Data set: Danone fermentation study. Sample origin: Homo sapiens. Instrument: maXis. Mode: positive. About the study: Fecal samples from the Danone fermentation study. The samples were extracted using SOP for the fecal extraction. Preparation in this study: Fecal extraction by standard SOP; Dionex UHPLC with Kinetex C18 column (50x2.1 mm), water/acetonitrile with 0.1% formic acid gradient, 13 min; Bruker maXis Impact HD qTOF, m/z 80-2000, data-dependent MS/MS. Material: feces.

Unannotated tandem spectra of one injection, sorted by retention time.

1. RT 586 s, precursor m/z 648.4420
s [over 25%]	648.4423
w [up to 5%]	117.0919 186.1254 247.8302 248.1650 267.1780 325.2184 337.1033 389.2513 438.2860 505.3342 563.3815 621.4171 646.4515 646.7931

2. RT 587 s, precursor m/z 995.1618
s [over 25%]	960.6638 961.1699 961.6701
m [5 to 25%]	226.9505 337.1058 959.6396 960.1502 962.1726 962.6711 963.1760
w [up to 5%]	158.9635 338.1084 960.0537 961.0365 962.1042

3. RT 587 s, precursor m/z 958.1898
s [over 25%]	505.3315 621.4252 679.4583 737.4991 937.1461 958.1862
m [5 to 25%]	99.0803 158.9632 226.9480 233.1705 389.2539 447.2931 506.3412 563.3621 738.5039 795.5487 796.5471 853.5811 911.6166 912.6265 913.6368 936.6484 937.6349 953.8559

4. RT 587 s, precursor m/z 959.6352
s [over 25%]	959.6436
m [5 to 25%]	226.9499 447.2970 505.3397 563.3708 621.4219 679.4641 737.4946 795.5483 936.6425 957.1697 957.6791
w [up to 5%]	99.0812 175.1325 313.2008 389.2542 564.3826 619.4110 622.4216 680.4672 735.4921 738.5099 796.5561 853.5840 854.6052 911.6251 937.1425 937.6508

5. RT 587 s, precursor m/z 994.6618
s [over 25%]	960.6620 961.1649 961.6652 962.1680
m [5 to 25%]	226.9517 337.0984 959.6393 960.1470 962.6671 990.6614 994.6532
w [up to 5%]	158.9640 213.1144 216.9221 294.9338 338.1101 655.1919 937.9797 959.5420 960.5091 961.3300 961.5499 963.1719 990.1938

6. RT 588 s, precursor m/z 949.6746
s [over 25%]	853.5780 945.6473 946.1430 946.6429
m [5 to 25%]	99.0815 117.0900 157.1169 175.1311 233.1723 273.1823 302.2102 331.2327 389.2490 418.2841 447.2997 505.3325 563.3645 621.4201 679.4624 680.4714 737.5104 795.5470 796.5477 854.5938 911.6271 912.6422 947.1546 947.6534

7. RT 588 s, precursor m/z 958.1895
s [over 25%]	505.3387 563.3780 621.4138 679.4564 737.5016 795.5496 937.6461 958.1846
m [5 to 25%]	87.0443 175.1312 226.9589 329.1908 331.2065 389.2558 445.2758 447.2919 622.4254 738.5045 851.5717 911.6171 936.6348 937.1309 938.1555 955.6978

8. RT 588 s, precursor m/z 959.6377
s [over 25%]	959.6407
m [5 to 25%]	447.2926 563.3737 621.4202 679.4594 795.5443 937.1354 937.6447 957.1628 957.6622
w [up to 5%]	87.0433 158.9613 226.9495 313.1924 329.1911 331.2249 389.2499 505.3353 561.3706 677.4384 680.4651 737.4963 738.4977 793.5286 796.5409 853.5846 911.6299 936.6435

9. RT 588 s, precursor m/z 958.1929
s [over 25%]	226.9505 447.2888 505.3306 563.3755 621.4177 679.4484 735.4885 737.5038 795.5421 853.5823 936.6240 937.1386 937.6390 958.1866
m [5 to 25%]	117.0897 329.1953 445.2816 622.4294 677.4449 738.4974 854.5966 907.6167 912.6370 955.7405

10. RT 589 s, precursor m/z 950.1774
s [over 25%]	99.0823 101.0967 117.0904 157.1201 175.1326 186.1271 215.1475 226.9509 273.1891 302.2110 331.2266 447.2942 621.4219 622.4373 679.4595 737.5016 795.5381 911.6326 945.6343 946.1463 946.6443 947.1393 947.6480
m [5 to 25%]	331.2050 331.7314 505.3270 796.5546 923.1422

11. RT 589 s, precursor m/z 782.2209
s [over 25%]	157.1226 226.9515 389.2547 447.2895 525.3503 779.5195 782.2186
m [5 to 25%]	175.1311 248.1630 429.2813 438.7973 496.3296 583.3981 619.4059 679.4756 737.5076 778.5455

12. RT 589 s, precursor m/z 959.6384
s [over 25%]	959.6438
m [5 to 25%]	563.3740 679.4633 795.5447 936.6349 937.1404
w [up to 5%]	87.0463 226.9517 371.2431 389.2552 447.2915 503.3259 505.3399 561.3558 621.4237 622.4152 680.4552 737.4967 796.5408 853.5851 854.5897 912.6320 937.6405 938.1466 938.6331 956.7195 957.1665 957.6602

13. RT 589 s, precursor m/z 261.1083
s [over 25%]	80.0727 90.9766 126.0168 163.0888 164.1052 189.0900 195.1088 219.1296 245.1459
m [5 to 25%]	150.1293 191.0704 212.2409 259.1077 259.1343

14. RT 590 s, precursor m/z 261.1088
s [over 25%]	90.9767 104.9958 112.0425 180.1003 188.1192 189.1050 202.1423 246.1602

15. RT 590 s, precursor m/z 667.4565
s [over 25%]	226.9546 648.1114 648.4414 667.4570
m [5 to 25%]	158.9634 311.2987 362.9233 648.0435 648.7833 649.1208 665.4703
w [up to 5%]	90.9817 283.2686 294.9792 325.2078 365.1420 430.9241 447.2949 498.8995 563.3827 649.4463 664.4347 664.6121

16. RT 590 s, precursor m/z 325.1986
s [over 25%]	325.1980
m [5 to 25%]	90.9778 158.9685
w [up to 5%]	167.0690 223.0912 255.0642 269.1131 286.9073

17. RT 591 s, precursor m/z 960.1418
s [over 25%]	960.1437
m [5 to 25%]	936.6417 958.1904
w [up to 5%]	226.9495 331.2029 447.3037 505.3343 563.3705 648.4422 679.4594 680.4613 737.4894 737.5279 795.5470 835.5570 853.5953 911.6293 937.1434 937.6429 938.1539 950.2094 957.1719 957.6675 958.2885 958.3907 958.5853

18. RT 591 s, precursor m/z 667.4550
s [over 25%]	226.9509 648.1093 648.4462 667.4562
m [5 to 25%]	158.9636 305.8752 362.9254 365.1343 385.2253 648.7816 664.4639
w [up to 5%]	157.1317 191.0620 206.1397 287.1403 294.9399 311.3024 371.2380 498.9016 561.3982 563.3766 576.7747 612.6810 647.7586 648.3994 649.4449 664.6309

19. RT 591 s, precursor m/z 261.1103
s [over 25%]	90.9750 91.9817 165.0886 189.0876 206.1165 221.0826 259.1065 259.1925

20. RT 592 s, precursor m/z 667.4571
s [over 25%]	648.1113 667.4573
m [5 to 25%]	226.9515 362.9300 648.4479 648.7849 649.1207
w [up to 5%]	90.9771 99.0814 158.9646 305.8661 325.1960 365.1335 430.9172 647.4254 661.4439 664.0887 664.4573 665.4674 665.6356 665.8086

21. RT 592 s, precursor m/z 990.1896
s [over 25%]	988.6764 990.1872
m [5 to 25%]	158.9659 226.9507 960.1332 960.6631 961.1672 961.6724
w [up to 5%]	157.1187 217.9472 362.9222 445.2740 447.8973 692.8137 737.4970 783.8871 866.8215 874.5933 923.1556 959.6592 960.5151 961.0275 962.1771 965.6662 986.2065 986.6960 987.6897 988.1514

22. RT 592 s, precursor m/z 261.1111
s [over 25%]	90.9782 137.0592 146.0595 189.0869 220.1738 259.0983

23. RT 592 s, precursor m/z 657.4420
s [over 25%]	657.4417
m [5 to 25%]	115.0721 117.0729 206.1437 216.9288 226.9470 247.1724 271.1631 273.1962 315.2122 337.1046 343.1978 350.9501 352.8951 362.9264 408.2622 421.2383 466.2907 546.3657 637.1666 637.4360 637.6926 653.7631 654.1161 654.4641 655.4268 655.4959 655.7766

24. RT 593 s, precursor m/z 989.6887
s [over 25%]	989.6859
m [5 to 25%]	226.9493 959.6464 960.1387 960.6586 961.1625 961.6804 987.2055 987.7055
w [up to 5%]	117.0906 158.9608 184.8909 308.9567 362.9201 498.8993 719.8355 852.6799 854.5987 913.3322 925.5280 944.0742 958.6949 966.1933 985.6837 986.1599 986.1984 986.7095 987.8408

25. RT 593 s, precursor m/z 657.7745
s [over 25%]	657.7750
m [5 to 25%]	81.0325 99.0835 158.9694 175.1358 215.1455 216.9215 226.9489 228.1875 244.1682 247.1570 317.1711 340.1227 345.2063 347.1803 373.2193 379.2345 466.7997 488.8702 544.3776 573.9207 574.8643 637.4413 650.5363 654.4280 654.5148 655.4357 655.5009

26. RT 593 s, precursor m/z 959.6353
s [over 25%]	959.6426
m [5 to 25%]	226.9516 936.6373 937.1494 957.1685 957.6707
w [up to 5%]	87.0440 157.1035 294.9448 472.8768 621.4124 677.4516 679.4912 737.5113 795.5374 893.5771 907.6130 909.6476 937.6324 938.1609 938.6417 953.6177 958.0896

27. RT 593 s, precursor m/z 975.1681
s [over 25%]	226.9502 975.1685
m [5 to 25%]	148.0027 158.9641 294.9427 301.2097 362.9167 430.9189 567.8891 634.8710 771.8694 838.6250 838.8163 922.6293 951.6332 952.6523 970.6527 971.7097 972.1630 972.6683 972.7105 973.1995 973.6581
w [up to 5%]	90.9781 226.9205 566.8981 837.5282 839.6387

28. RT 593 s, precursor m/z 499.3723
s [over 25%]	90.9753 158.9641 226.9516
m [5 to 25%]	133.0222 362.9278 499.3705
w [up to 5%]	139.1463 151.0326 226.9204 227.0594 227.9478 262.1114 294.9427 298.9660 406.4098 408.9312 457.2383 496.2981 496.5786 496.8253

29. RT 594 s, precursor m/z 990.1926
s [over 25%]	988.6810 990.1882
m [5 to 25%]	226.9521 959.6392 960.1471 960.6620 961.1611 987.7101
w [up to 5%]	90.9778 99.0842 158.9667 265.0212 362.9248 430.9204 503.3236 621.4239 851.5790 901.0233 936.6555 959.5271 961.6654 966.6635 986.2351 986.7006 987.2020 988.0526 988.2009 988.5839

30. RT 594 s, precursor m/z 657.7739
s [over 25%]	657.7765
m [5 to 25%]	81.0311 158.9653 226.9498 272.1820 276.8467 342.2058 380.2486 467.3165 467.8167 642.4622
w [up to 5%]	117.0921 186.1217 229.1418 242.9162 243.1563 257.1569 267.1736 420.8940 429.2780 445.2742 486.3098 505.3383 553.2598 554.3635 654.4336 654.5354 655.4927

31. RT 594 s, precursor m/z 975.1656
s [over 25%]	226.9504 975.1678
m [5 to 25%]	362.9236 430.9115 702.8639 911.6389 951.6721 952.1656 972.1843 972.7059 973.1160 973.6490
w [up to 5%]	158.9627 175.1318 228.9555 351.2349 456.8408 566.8843 699.5079 770.8464 838.6347 839.6599 854.5878 951.1351 952.0333 952.6918 970.6988 971.6754

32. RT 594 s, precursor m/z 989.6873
s [over 25%]	989.6881
w [up to 5%]	90.9782 158.9647 226.9518 255.1580 430.9162 704.9743 737.5076 739.5242 783.5454 783.8786 853.5879 959.6424 960.1324 960.6607 961.1507 961.6271 961.6783 962.1631 965.6589 985.8317 986.2141 986.6525 986.7137 987.0602 987.2010 987.7164 987.9830

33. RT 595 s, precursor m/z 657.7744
s [over 25%]	657.7739
m [5 to 25%]	81.0312 215.1430 226.9513 247.8275 248.1645 350.2208 409.2706 447.2868 583.4032 637.1774
w [up to 5%]	175.1306 185.1165 216.9234 244.1694 258.1671 302.2012 379.2296 380.2470 409.7689 438.2854 439.2894 467.3093 503.3197 554.3616 637.6911 655.5315 656.1213

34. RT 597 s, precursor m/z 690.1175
s [over 25%]	667.4568 667.7915 668.1300 668.4687
m [5 to 25%]	666.7844 667.1193 668.7947 686.4435 686.8009 687.4449 687.5221
w [up to 5%]	101.0784 216.9178 226.9476 337.1029 667.5767 667.6815 667.7249 667.9394 669.1206 687.1315 688.4686

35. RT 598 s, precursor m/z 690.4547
s [over 25%]	667.4583 667.7913 668.1249 668.4620
m [5 to 25%]	226.9533 666.7827 667.1230 668.7969 669.1206
w [up to 5%]	158.9671 216.9224 323.2525 403.2484 643.4448 666.8486 667.5926 667.9548 668.0419 686.4540 686.8217 687.1427 687.4661 687.5024 688.5251 690.4478

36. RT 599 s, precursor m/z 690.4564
s [over 25%]	667.4579 667.7944 668.1292 668.4595
m [5 to 25%]	668.7999
w [up to 5%]	403.2458 666.7751 667.0427 667.1113 668.0269 669.1285 687.4630 687.5043

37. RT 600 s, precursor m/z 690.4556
s [over 25%]	667.4572 667.7922 668.1282 668.4621
m [5 to 25%]	666.7847 667.1150 668.7980
w [up to 5%]	668.4116 669.1506 686.7942 687.1251 687.4292 687.8054 688.4547 690.4565

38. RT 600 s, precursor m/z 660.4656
s [over 25%]	117.0906 226.9521 247.8301 267.1818 409.2668 438.2920 447.2933 467.3185 496.3326 525.3567 563.3779 621.4218 657.4487 657.7755 658.1138 658.4498
m [5 to 25%]	81.0314 87.0444 186.1268 215.1464 273.1841 286.8615 305.8671 331.2356 389.2552 467.8151 505.3343 554.3817

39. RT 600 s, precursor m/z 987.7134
s [over 25%]	226.9523 563.3738 965.6673 966.1728 966.6716 987.7161
m [5 to 25%]	87.0452 175.1304 447.2893 505.3423 621.4229 679.4637 737.5092 795.5416 853.5847 909.6226 911.6279 912.6437 937.1646 959.6496 967.1754 967.6746 983.6779 986.1725

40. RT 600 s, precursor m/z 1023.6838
s [over 25%]	989.6890 990.1932 990.6912 991.2010
m [5 to 25%]	226.9490 362.9297 365.1434 988.6786 989.1700 991.6980 1023.6777
w [up to 5%]	158.9630 264.1831 366.1449 388.8477 691.4818 722.1789 829.7546 839.3495 982.7095 988.5992 988.9918 989.5419 989.9532 991.0131 1011.2450 1019.6406 1019.7153

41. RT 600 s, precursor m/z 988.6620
s [over 25%]	988.6667
m [5 to 25%]	965.6589 966.1665 986.1922 986.6889
w [up to 5%]	87.0442 117.0921 226.9532 390.2576 447.2939 505.3334 563.3808 621.4170 679.4528 679.4776 737.5010 783.5464 795.5511 796.5584 853.5911 854.5820 909.6049 911.6382 912.6205 966.6647 969.6726

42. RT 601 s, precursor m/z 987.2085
s [over 25%]	226.9504 737.5078 853.5909 965.6547 966.1495 966.6631 987.2153
m [5 to 25%]	115.0759 313.2016 369.2321 389.2618 447.3054 563.3851 619.4082 621.4257 735.5006 738.5025 796.5505 911.6392 913.6299 943.8755 954.2853 967.1732 969.6654 979.7095 983.8560

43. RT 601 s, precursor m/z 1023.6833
s [over 25%]	989.1832 989.6877 990.1938 990.6911
m [5 to 25%]	226.9530 365.1356 988.6757 989.6290 991.1902 991.6961 1023.6807
w [up to 5%]	158.9648 227.9536 460.0044 561.3685 691.6044 965.6610 966.1655 989.1074 989.3871 989.5174 989.9405 990.4429 992.1783 1019.1806 1019.6586 1020.1694 1020.7214

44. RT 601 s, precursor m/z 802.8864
s [over 25%]	226.9523 783.5421 783.8730 784.2079 784.5417 802.8829
m [5 to 25%]	158.9671 216.9245 362.9215 363.9330 430.9100 498.9014 566.9034 667.7894 783.4857 784.8763 785.2141 799.6502 800.4720 800.5342 800.6274 801.2314
w [up to 5%]	227.9597 372.2395 679.4980 786.8637 799.5886 800.8737

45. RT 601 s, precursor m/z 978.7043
s [over 25%]	226.9529 737.5024 974.6666 975.1719 975.6735 976.1738
m [5 to 25%]	101.0962 117.0907 158.9632 175.1335 215.1464 293.1995 331.2349 360.2479 430.9238 447.3018 505.3442 563.3712 566.8979 621.4186 679.4587 702.8638 770.8463 795.5427 796.5569 911.6410 975.0219 976.7239

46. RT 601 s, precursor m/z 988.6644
s [over 25%]	988.6685
m [5 to 25%]	737.5031 965.6584 966.1611 966.6538 986.6934
w [up to 5%]	99.0812 175.1335 226.9483 362.9227 447.2876 505.3290 506.3367 563.3810 564.3875 619.4090 621.4317 677.4494 679.4595 795.5473 796.5491 853.5903 854.5898 937.1400 959.6486 967.1679 983.4071 986.1912

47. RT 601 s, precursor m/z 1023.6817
s [over 25%]	989.6857 990.1936 990.6913
m [5 to 25%]	226.9510 365.1408 988.6694 989.1574 991.2016
w [up to 5%]	158.9623 430.9102 979.6348 981.1506 981.6986 989.8835 990.0026 990.0562 991.3386 991.6997 1000.6740 1019.2076 1019.6431 1019.7177 1020.2048 1020.7061 1023.6932

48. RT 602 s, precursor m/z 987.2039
s [over 25%]	389.2535 505.3371 795.5544 965.6564 966.1704 966.6566 987.2047
m [5 to 25%]	175.1327 226.9477 233.1733 447.3005 563.3812 564.3763 621.4257 622.4230 679.4624 719.4861 737.4816 777.5416 853.5873 969.6652 981.1285 982.3350 983.0159

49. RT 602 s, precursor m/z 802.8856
s [over 25%]	226.9520 783.5414 783.8788 784.2106 802.8760
m [5 to 25%]	101.0994 158.9662 336.9405 362.9277 371.2410 430.9155 447.2953 475.0500 498.9069 566.8781 568.9813 634.8743 667.4644 668.1293 696.5089 784.5519 784.8781 799.5394 799.6046 800.5586 800.6312 800.8999
w [up to 5%]	265.9695

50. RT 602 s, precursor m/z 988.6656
s [over 25%]	988.6655
m [5 to 25%]	226.9524 965.6588 966.1678 986.7051
w [up to 5%]	81.0318 447.2957 503.3175 561.3591 563.3718 621.4183 679.4567 795.5468 853.5766 854.5995 966.6628 967.1689 967.6601 986.1743

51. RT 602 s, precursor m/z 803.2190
s [over 25%]	226.9503 783.5400 783.8761 784.2126 803.2189
m [5 to 25%]	158.9678 200.9512 263.2433 294.9309 362.9273 430.9090 487.2950 498.9076 566.8846 667.4489 677.4537 715.0948 783.6143 783.9849 784.5414 784.8877 785.2007 800.5244 800.6566 801.0257 801.5817 801.6673
